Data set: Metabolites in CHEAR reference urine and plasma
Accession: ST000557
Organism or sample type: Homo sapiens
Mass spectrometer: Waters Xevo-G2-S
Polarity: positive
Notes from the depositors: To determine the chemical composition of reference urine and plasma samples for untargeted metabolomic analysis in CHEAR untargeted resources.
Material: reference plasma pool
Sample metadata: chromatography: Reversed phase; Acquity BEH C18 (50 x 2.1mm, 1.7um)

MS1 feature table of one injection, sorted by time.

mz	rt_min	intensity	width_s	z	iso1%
1136.527	2.98	2.5e2	13	-	-
463.949	2.98	2.1e2	10	-	-
275.053	3.00	1.1e3	23	-	-
585.057	3.00	5.0e2	16	-	-
754.193	3.00	4.7e2	5	-	-
195.524	3.00	4.6e2	5	-	-
276.046	3.00	4.3e2	12	-	-
297.615	3.00	4.0e2	10	-	-
175.031	3.00	4.0e2	5	-	-
271.033	3.00	3.3e2	8	-	-
113.963	3.00	3.2e2	29	-	-
295.853	3.00	3.1e2	8	-	-
126.972	3.00	2.3e2	13	-	-
327.982	3.01	6.8e2	17	-	-
292.021	3.01	5.7e2	7	-	-
291.022	3.01	5.6e2	12	-	-
130.967	3.01	5.6e2	14	-	-
286.883	3.01	3.9e2	9	-	-
614.000	3.01	3.0e2	19	-	-
144.983	3.03	6.7e2	26	-	-
159.966	3.03	5.7e2	16	-	-
1135.520	3.03	4.6e2	9	-	-
278.892	3.03	4.3e2	32	-	-
1111.462	3.03	4.2e2	7	-	-
575.754	3.03	3.8e2	6	-	-
601.245	3.03	3.2e2	7	-	-
137.075	3.03	2.5e2	11	-	-
312.858	3.03	2.4e2	9	-	-
348.989	3.05	3.4e2	16	-	-
173.979	3.05	3.1e2	26	-	-
282.914	3.05	2.2e2	8	-	-
388.041	3.06	7.6e2	64	-	-
503.959	3.06	2.7e2	10	-	-
389.004	3.06	2.2e2	7	-	-
291.027	3.08	7.4e2	24	-	-
296.861	3.08	5.0e2	16	-	-
252.034	3.08	3.8e2	16	-	-
255.942	3.08	3.3e2	14	-	-
170.096	3.08	2.8e2	6	-	-
583.105	3.08	1.9e2	8	-	-
205.963	3.10	6.0e2	13	-	-
604.086	3.10	4.8e2	12	-	-
255.071	3.10	3.4e2	12	-	-
298.032	3.10	2.4e2	18	-	-
395.961	3.10	2.0e2	8	-	-
303.884	3.12	1.0e3	36	-	-
102.034	3.12	8.7e2	18	-	-
138.990	3.12	6.5e2	16	-	-
294.866	3.12	3.5e2	11	-	-
138.996	3.12	2.8e2	8	-	-
154.990	3.12	2.6e2	17	-	-
538.908	3.12	2.6e2	9	-	-
434.891	3.12	2.5e2	9	-	-
390.043	3.14	1.1e3	26	-	-
154.066	3.14	8.5e2	52	-	-
171.150	3.14	7.1e2	23	-	-
381.984	3.14	4.2e2	23	-	-
525.095	3.14	3.5e2	10	-	-
306.884	3.14	3.4e2	8	-	-
225.914	3.14	3.3e2	9	-	-
598.083	3.14	3.2e2	9	-	-
407.045	3.14	2.2e2	17	-	-
184.144	3.15	1.0e3	5	-	-
569.065	3.15	3.8e2	11	-	-
170.073	3.15	3.2e2	12	-	-
81.521	3.15	3.0e2	14	-	-
97.992	3.15	2.6e2	16	-	-
337.109	3.15	2.4e2	7	-	-
124.042	3.15	2.3e2	22	-	-
1113.559	3.17	1.6e3	21	-	-
580.260	3.17	8.3e2	8	-	-
501.100	3.17	5.1e2	7	-	-
304.886	3.17	4.0e2	9	-	-
110.020	3.17	3.6e2	31	-	-
175.030	3.17	2.9e2	12	-	-
754.184	3.17	2.8e2	9	-	-
148.977	3.17	2.5e2	11	-	-
390.064	3.17	2.2e2	7	-	-
600.240	3.19	7.9e2	9	-	-
1135.541	3.19	7.2e2	15	-	-
594.216	3.19	5.1e2	7	-	-
288.921	3.19	4.9e2	12	-	-
342.953	3.19	4.5e2	49	-	-
177.968	3.19	4.5e2	25	-	-
1155.520	3.19	4.4e2	17	-	-
598.064	3.19	3.3e2	7	-	-
538.265	3.19	3.0e2	8	-	-
575.735	3.19	2.5e2	9	-	-
776.167	3.19	2.4e2	12	-	-
156.079	3.19	2.0e2	8	-	-
547.095	3.20	6.7e2	42	-	-
266.938	3.20	5.3e2	18	-	-
386.962	3.20	4.6e2	20	-	-
600.075	3.20	4.0e2	38	-	-
392.033	3.20	3.5e2	5	-	-
353.997	3.20	3.4e2	6	-	-
188.106	3.20	3.3e2	11	-	-
373.074	3.20	3.1e2	11	-	-
156.969	3.20	2.7e2	9	-	-
96.959	3.20	1.8e2	8	-	-
